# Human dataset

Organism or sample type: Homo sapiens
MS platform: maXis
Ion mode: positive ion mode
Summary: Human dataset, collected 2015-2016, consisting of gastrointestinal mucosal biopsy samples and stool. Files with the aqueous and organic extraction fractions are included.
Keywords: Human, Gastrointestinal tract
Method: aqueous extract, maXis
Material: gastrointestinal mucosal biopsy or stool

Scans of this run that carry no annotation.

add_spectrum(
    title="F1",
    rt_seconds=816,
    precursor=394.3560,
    mz_values=np.array([394.356, 134.100, 322.260, 323.266, 135.103, 324.269, 251.172, 252.174, 106.070, 250.165, 308.243, 133.092]),
    intensity_values=np.array([100, 21, 17, 8, 2, 2, 1, 1, 1, 1, 1, 1])
)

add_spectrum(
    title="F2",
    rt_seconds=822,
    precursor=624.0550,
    mz_values=np.array([622.050, 540.021, 478.004, 558.035, 476.008, 393.983, 456.003, 624.053, 413.991, 331.964, 415.985]),
    intensity_values=np.array([100, 19, 7, 6, 4, 4, 4, 3, 3, 2, 2])
)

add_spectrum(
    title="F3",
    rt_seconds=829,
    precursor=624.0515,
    mz_values=np.array([622.048, 540.022, 478.005, 558.033, 393.980, 331.962, 624.049, 413.991, 456.002, 476.008, 415.984]),
    intensity_values=np.array([100, 18, 6, 5, 5, 3, 3, 3, 3, 3, 2])
)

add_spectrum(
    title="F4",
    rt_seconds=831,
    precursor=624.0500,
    mz_values=np.array([622.048, 540.022, 478.002, 558.033, 476.007, 393.983, 624.050, 413.990, 456.000, 541.022, 415.984, 331.965]),
    intensity_values=np.array([100, 15, 7, 5, 5, 4, 4, 4, 4, 3, 3, 2])
)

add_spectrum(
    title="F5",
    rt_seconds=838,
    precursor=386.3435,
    mz_values=np.array([386.345, 135.115, 159.117, 227.111, 128.102, 190.068, 271.215, 139.108, 147.116, 115.961, 126.096, 373.190, 191.177, 241.088, 142.122, 209.186, 146.062, 199.172, 219.213, 220.858, 353.150, 133.058]),
    intensity_values=np.array([100, 14, 9, 9, 9, 9, 9, 8, 8, 8, 8, 8, 8, 8, 8, 8, 7, 7, 7, 7, 7, 7])
)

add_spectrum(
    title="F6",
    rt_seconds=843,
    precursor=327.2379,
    mz_values=np.array([327.236, 212.889, 280.230, 105.072, 148.118, 121.111, 162.142, 170.172, 325.217, 187.118, 97.060, 95.065, 189.171, 195.117, 223.888, 285.176, 97.107, 227.088, 282.898, 312.079, 108.068, 243.884]),
    intensity_values=np.array([100, 18, 16, 16, 15, 15, 15, 15, 15, 14, 14, 14, 14, 13, 13, 13, 13, 13, 13, 12, 12, 12])
)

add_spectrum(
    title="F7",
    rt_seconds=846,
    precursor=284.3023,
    mz_values=np.array([284.306, 201.136, 269.240, 192.875, 215.901, 161.140, 133.103, 161.108, 215.149, 119.089, 228.899, 115.970, 184.126, 210.887, 233.901, 235.907, 212.889, 197.148, 131.091, 173.132, 251.925, 269.193]),
    intensity_values=np.array([100, 42, 39, 38, 38, 38, 32, 32, 32, 30, 28, 28, 28, 25, 24, 23, 23, 22, 21, 21, 21, 21])
)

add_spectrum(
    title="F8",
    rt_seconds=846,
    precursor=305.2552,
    mz_values=np.array([159.119, 105.073, 269.236, 145.105, 121.110, 109.106, 163.116, 131.087, 205.173, 152.147, 129.081, 123.122, 173.147, 157.105, 103.053, 94.076, 137.078, 201.170, 270.242, 147.083, 171.128, 212.883]),
    intensity_values=np.array([100, 77, 77, 71, 62, 58, 52, 44, 44, 42, 39, 37, 37, 37, 36, 36, 35, 35, 35, 34, 33, 33])
)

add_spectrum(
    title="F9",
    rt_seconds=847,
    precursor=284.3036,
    mz_values=np.array([201.133, 161.102, 169.104, 175.117, 121.105, 159.084, 267.222, 230.874, 215.896, 210.143, 210.892, 227.187, 123.086, 119.094, 256.918, 207.182, 241.278, 145.099, 149.142, 157.110, 225.881, 160.132]),
    intensity_values=np.array([100, 86, 81, 76, 72, 72, 71, 67, 66, 65, 61, 60, 48, 48, 47, 46, 46, 46, 46, 45, 44, 43])
)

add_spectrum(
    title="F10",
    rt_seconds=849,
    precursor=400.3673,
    mz_values=np.array([400.370, 246.192, 344.275, 131.981, 136.133, 227.134, 269.152, 169.093, 233.086, 287.215, 273.041, 289.101, 115.967, 221.880, 283.261, 380.289, 149.139, 190.086, 207.077, 285.191, 130.099, 397.196]),
    intensity_values=np.array([100, 8, 6, 6, 6, 6, 6, 6, 6, 6, 6, 6, 5, 5, 5, 5, 5, 5, 5, 5, 5, 5])
)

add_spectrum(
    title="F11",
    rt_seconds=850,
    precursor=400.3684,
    mz_values=np.array([400.370, 284.260, 233.096, 182.192, 384.333, 287.229, 289.260, 299.987, 233.196, 338.004, 123.084, 153.009, 188.926, 230.161, 171.090, 288.244, 353.258, 356.204, 190.176, 251.181, 273.155, 297.123]),
    intensity_values=np.array([100, 11, 10, 9, 9, 9, 9, 9, 8, 8, 7, 7, 7, 7, 7, 7, 7, 7, 7, 7, 7, 7])
)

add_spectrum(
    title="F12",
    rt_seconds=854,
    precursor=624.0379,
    mz_values=np.array([622.033, 540.009, 393.972, 477.991, 455.990, 558.017, 413.977, 475.997, 415.974, 624.036, 331.956, 351.961]),
    intensity_values=np.array([100, 12, 6, 6, 5, 4, 4, 4, 3, 3, 3, 2])
)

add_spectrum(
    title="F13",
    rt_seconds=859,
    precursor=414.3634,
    mz_values=np.array([414.364, 183.184, 246.176, 174.113, 373.211, 329.152, 118.104, 175.109, 264.157, 118.043, 172.116, 175.077, 244.865, 398.180, 319.299, 116.050, 179.103, 294.207, 349.324, 229.967, 258.144, 356.296]),
    intensity_values=np.array([100, 8, 8, 8, 7, 7, 6, 6, 6, 6, 6, 6, 6, 6, 6, 6, 6, 6, 6, 5, 5, 5])
)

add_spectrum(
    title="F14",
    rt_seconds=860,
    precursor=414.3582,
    mz_values=np.array([414.358, 398.262, 116.048, 399.331, 190.900, 266.138, 299.162, 172.112, 209.071, 401.024, 394.902, 302.239, 119.085, 151.076, 349.305, 166.003, 300.210, 223.139, 163.145, 177.101, 248.166, 152.003]),
    intensity_values=np.array([100, 8, 7, 7, 6, 6, 6, 5, 5, 5, 5, 5, 5, 5, 4, 4, 4, 4, 4, 4, 4, 3])
)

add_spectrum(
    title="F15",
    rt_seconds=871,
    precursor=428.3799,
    mz_values=np.array([428.380, 426.365, 135.099, 161.969, 309.215, 175.980, 383.161, 247.197, 239.064, 238.030, 422.772, 184.171, 412.365, 294.207, 381.110, 147.081, 258.982, 338.924, 408.821, 301.290, 388.173, 413.349]),
    intensity_values=np.array([100, 8, 6, 6, 6, 6, 6, 5, 5, 5, 5, 5, 5, 5, 5, 5, 5, 5, 5, 5, 5, 5])
)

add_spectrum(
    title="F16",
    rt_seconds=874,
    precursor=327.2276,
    mz_values=np.array([327.229, 215.889, 105.073, 231.128, 325.208, 269.214, 239.036, 282.278, 230.874, 283.217, 217.884, 98.994, 243.104, 235.213, 96.071, 95.086, 237.144, 124.091, 158.979, 187.125, 210.885, 192.874]),
    intensity_values=np.array([100, 15, 12, 11, 11, 10, 10, 10, 9, 9, 9, 8, 8, 8, 8, 8, 8, 8, 8, 8, 8, 7])
)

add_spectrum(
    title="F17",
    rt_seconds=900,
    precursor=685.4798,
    mz_values=np.array([685.476, 683.478, 181.060, 680.889, 207.147, 359.218, 683.424, 262.940, 363.082, 366.248, 522.388, 680.837, 174.945, 345.162, 441.233, 373.262, 682.581, 265.998, 345.033, 551.365, 191.923, 667.490]),
    intensity_values=np.array([100, 18, 11, 9, 8, 8, 8, 8, 8, 8, 8, 8, 7, 7, 7, 7, 7, 6, 6, 6, 6, 6])
)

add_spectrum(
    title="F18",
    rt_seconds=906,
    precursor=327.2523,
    mz_values=np.array([327.251, 202.879, 231.887, 90.986, 281.185, 233.916, 286.072, 191.043, 241.210, 247.093, 297.128, 325.234, 325.354, 215.906, 66.072, 244.920, 232.870, 192.155, 205.161, 230.873, 246.996, 198.097]),
    intensity_values=np.array([100, 16, 16, 16, 15, 14, 14, 14, 13, 13, 13, 13, 13, 13, 13, 12, 12, 12, 12, 12, 12, 11])
)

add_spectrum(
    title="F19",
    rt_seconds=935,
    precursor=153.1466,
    mz_values=np.array([153.146, 125.112, 111.096, 134.097, 108.075, 109.082, 112.096, 126.118, 106.847, 98.088, 123.102, 110.093, 124.103, 96.088, 151.129, 97.080, 124.083]),
    intensity_values=np.array([100, 14, 11, 9, 8, 8, 8, 8, 7, 7, 7, 7, 6, 6, 5, 5, 5])
)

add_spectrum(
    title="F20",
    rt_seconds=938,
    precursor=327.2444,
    mz_values=np.array([327.243, 243.895, 158.971, 232.865, 261.943, 233.911, 281.211, 239.167, 74.972, 209.147, 159.125, 178.888, 133.093, 237.134, 133.069, 161.067, 176.863, 151.117, 212.122, 245.914, 184.210, 232.893]),
    intensity_values=np.array([100, 19, 12, 11, 10, 10, 9, 9, 8, 8, 8, 8, 8, 8, 8, 8, 7, 7, 7, 7, 7, 6])
)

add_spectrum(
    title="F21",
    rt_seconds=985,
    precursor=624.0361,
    mz_values=np.array([622.029, 540.007, 477.988, 558.015, 455.990, 475.991, 624.036, 393.972, 541.013, 415.972, 413.975, 351.961, 289.942]),
    intensity_values=np.array([100, 13, 6, 5, 4, 4, 3, 3, 2, 2, 2, 2, 2])
)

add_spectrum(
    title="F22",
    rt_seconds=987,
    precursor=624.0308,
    mz_values=np.array([622.029, 540.005, 477.989, 558.015, 475.992, 455.987, 393.968, 624.032, 413.977, 541.006, 415.973]),
    intensity_values=np.array([100, 16, 5, 4, 4, 3, 3, 3, 3, 2, 2])
)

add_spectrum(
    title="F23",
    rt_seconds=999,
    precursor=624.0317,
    mz_values=np.array([622.029, 540.005, 477.989, 558.014, 393.971, 455.988, 475.993, 413.976, 624.030, 541.003, 415.972]),
    intensity_values=np.array([100, 14, 6, 5, 4, 3, 3, 3, 3, 2, 2])
)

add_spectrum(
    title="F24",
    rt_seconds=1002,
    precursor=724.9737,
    mz_values=np.array([701.962, 703.952, 702.955, 711.955, 152.056, 685.933, 663.960, 336.800, 212.135, 159.076, 681.973, 551.640, 602.016, 682.948, 382.654, 591.849, 485.448, 282.891, 704.973, 661.944, 223.131, 289.915]),
    intensity_values=np.array([100, 65, 27, 19, 17, 16, 16, 15, 14, 13, 13, 13, 12, 12, 11, 11, 10, 10, 10, 10, 10, 10])
)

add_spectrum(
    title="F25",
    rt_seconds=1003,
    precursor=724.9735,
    mz_values=np.array([701.959, 703.957, 711.954, 681.947, 602.024, 713.959, 519.996, 683.945, 461.156, 682.951, 585.747, 582.002, 587.346, 704.965, 573.934, 637.937, 702.957, 426.815, 591.795, 446.694, 602.291, 135.008]),
    intensity_values=np.array([100, 32, 28, 16, 14, 14, 11, 11, 11, 10, 10, 10, 9, 9, 9, 9, 9, 8, 8, 7, 7, 7])
)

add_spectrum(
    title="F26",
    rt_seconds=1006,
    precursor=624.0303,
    mz_values=np.array([622.028, 540.006, 477.988, 393.970, 558.016, 455.987, 475.993, 624.032, 413.976, 415.971]),
    intensity_values=np.array([100, 13, 6, 4, 4, 3, 3, 3, 3, 2])
)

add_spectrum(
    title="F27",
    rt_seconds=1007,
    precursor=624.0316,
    mz_values=np.array([622.029, 540.005, 477.988, 558.016, 393.969, 475.993, 455.987, 413.977, 331.953, 624.030]),
    intensity_values=np.array([100, 15, 7, 5, 4, 4, 4, 3, 3, 2])
)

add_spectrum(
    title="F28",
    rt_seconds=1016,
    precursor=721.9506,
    mz_values=np.array([701.964, 711.948, 622.014, 683.945, 536.360, 136.061, 658.585, 533.193, 112.051, 102.071, 527.726, 622.979, 563.642, 610.775, 682.960, 317.949, 455.886, 464.731, 416.966, 590.085, 538.004, 607.101]),
    intensity_values=np.array([100, 19, 18, 18, 15, 14, 13, 12, 11, 11, 11, 11, 11, 11, 11, 11, 11, 11, 11, 11, 11, 11])
)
